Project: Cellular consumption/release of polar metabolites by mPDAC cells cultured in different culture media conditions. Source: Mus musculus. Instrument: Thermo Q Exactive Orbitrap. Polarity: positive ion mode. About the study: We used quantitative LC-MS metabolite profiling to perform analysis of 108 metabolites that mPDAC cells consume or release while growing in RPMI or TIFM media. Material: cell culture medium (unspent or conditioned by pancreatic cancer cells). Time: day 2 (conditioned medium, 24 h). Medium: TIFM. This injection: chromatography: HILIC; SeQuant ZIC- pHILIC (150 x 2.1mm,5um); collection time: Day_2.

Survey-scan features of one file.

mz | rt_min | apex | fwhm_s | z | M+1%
75.486 | 10.39 | 2.6e5 | 16 | - | -
89.217 | 10.39 | 2.4e5 | 15 | - | -
140.854 | 10.39 | 2.4e5 | 11 | - | -
90.092 | 10.39 | 2.4e5 | 11 | - | -
99.431 | 10.39 | 2.4e5 | 16 | - | -
85.207 | 10.39 | 2.3e5 | 11 | - | -
90.043 | 10.39 | 2.2e5 | 14 | - | -
72.399 | 10.39 | 2.2e5 | 15 | - | -
93.018 | 10.39 | 2.2e5 | 11 | - | -
74.224 | 10.39 | 2.2e5 | 12 | - | -
74.540 | 10.39 | 2.0e5 | 16 | - | -
153.084 | 10.41 | 9.8e5 | 13 | - | -
154.075 | 10.41 | 7.5e5 | 13 | - | -
98.984 | 10.41 | 7.3e5 | 11 | - | -
301.128 | 10.41 | 5.5e5 | 9 | - | -
166.027 | 10.41 | 5.3e5 | 9 | - | -
662.516 | 10.41 | 5.2e5 | 11 | - | -
668.601 | 10.41 | 5.0e5 | 7 | - | -
245.195 | 10.41 | 4.3e5 | 11 | - | -
256.783 | 10.41 | 3.6e5 | 13 | - | -
350.420 | 10.41 | 3.4e5 | 11 | - | -
411.561 | 10.41 | 3.1e5 | 12 | - | -
85.198 | 10.41 | 2.9e5 | 15 | - | -
71.804 | 10.41 | 2.9e5 | 12 | - | -
87.603 | 10.41 | 2.9e5 | 8 | - | -
149.337 | 10.41 | 2.7e5 | 14 | - | -
165.625 | 10.41 | 2.5e5 | 18 | - | -
96.145 | 10.41 | 2.4e5 | 14 | - | -
74.215 | 10.41 | 2.3e5 | 19 | - | -
79.029 | 10.41 | 2.2e5 | 33 | - | -
85.201 | 10.41 | 2.2e5 | 14 | - | -
88.779 | 10.41 | 2.2e5 | 16 | - | -
81.207 | 10.41 | 2.1e5 | 19 | - | -
93.455 | 10.41 | 2.0e5 | 18 | - | -
141.667 | 10.41 | 2.0e5 | 9 | - | -
637.967 | 10.43 | 8.0e5 | 16 | - | -
340.970 | 10.43 | 5.4e5 | 14 | - | -
360.174 | 10.43 | 5.0e5 | 13 | - | -
264.055 | 10.43 | 4.0e5 | 13 | - | -
168.776 | 10.43 | 3.7e5 | 14 | - | -
260.774 | 10.43 | 3.7e5 | 14 | - | -
294.445 | 10.43 | 3.7e5 | 14 | - | -
138.024 | 10.43 | 3.5e5 | 9 | - | -
365.190 | 10.43 | 3.5e5 | 9 | - | -
192.272 | 10.43 | 3.4e5 | 16 | - | -
74.210 | 10.43 | 3.4e5 | 12 | - | -
212.140 | 10.43 | 3.3e5 | 20 | - | -
221.041 | 10.43 | 3.3e5 | 15 | - | -
250.889 | 10.43 | 3.2e5 | 15 | - | -
216.327 | 10.43 | 3.1e5 | 16 | - | -
98.809 | 10.43 | 3.1e5 | 14 | - | -
144.157 | 10.43 | 3.1e5 | 14 | - | -
133.098 | 10.43 | 3.0e5 | 13 | - | -
107.608 | 10.43 | 2.9e5 | 14 | - | -
395.816 | 10.43 | 2.8e5 | 16 | - | -
437.021 | 10.43 | 2.7e5 | 14 | - | -
237.906 | 10.43 | 2.7e5 | 12 | - | -
125.920 | 10.43 | 2.6e5 | 16 | - | -
688.078 | 10.43 | 2.6e5 | 11 | - | -
115.975 | 10.43 | 2.6e5 | 16 | - | -
138.031 | 10.43 | 2.6e5 | 5 | - | -
194.104 | 10.43 | 2.6e5 | 11 | - | -
138.020 | 10.43 | 2.4e5 | 9 | - | -
119.963 | 10.43 | 2.4e5 | 16 | - | -
121.900 | 10.43 | 2.4e5 | 12 | - | -
74.228 | 10.43 | 2.3e5 | 15 | - | -
167.016 | 10.43 | 2.2e5 | 8 | - | -
88.810 | 10.43 | 2.0e5 | 13 | - | -
113.241 | 10.43 | 1.9e5 | 12 | - | -
75.805 | 10.43 | 1.9e5 | 15 | - | -
106.069 | 10.45 | 9.8e5 | 13 | - | -
149.058 | 10.45 | 9.4e5 | 13 | - | -
359.149 | 10.45 | 9.0e5 | 14 | - | -
424.011 | 10.45 | 7.4e5 | 14 | - | -
176.056 | 10.45 | 7.0e5 | 11 | - | -
263.055 | 10.45 | 6.6e5 | 12 | - | -
264.048 | 10.45 | 6.5e5 | 13 | - | -
865.305 | 10.45 | 5.6e5 | 12 | - | -
340.029 | 10.45 | 5.4e5 | 21 | - | -
183.121 | 10.45 | 4.9e5 | 14 | - | -
99.056 | 10.45 | 4.6e5 | 82 | - | -
424.001 | 10.45 | 4.5e5 | 14 | - | -
92.482 | 10.45 | 3.6e5 | 15 | - | -
164.094 | 10.45 | 3.5e5 | 11 | - | -
235.022 | 10.45 | 3.4e5 | 9 | - | -
136.105 | 10.45 | 3.3e5 | 11 | - | -
586.853 | 10.45 | 3.3e5 | 20 | - | -
287.217 | 10.45 | 3.1e5 | 11 | - | -
104.427 | 10.45 | 2.7e5 | 15 | - | -
115.618 | 10.45 | 2.4e5 | 18 | - | -
86.032 | 10.45 | 2.4e5 | 14 | - | -
90.458 | 10.45 | 2.2e5 | 11 | - | -
148.080 | 10.47 | 7.5e5 | 13 | - | -
134.064 | 10.47 | 7.0e5 | 7 | - | -
204.106 | 10.47 | 7.0e5 | 15 | - | -
349.129 | 10.47 | 5.6e5 | 13 | - | -
357.219 | 10.47 | 5.0e5 | 8 | - | -
523.470 | 10.47 | 3.6e5 | 12 | - | -
162.562 | 10.47 | 3.5e5 | 13 | - | -
214.100 | 10.47 | 3.4e5 | 7 | - | -
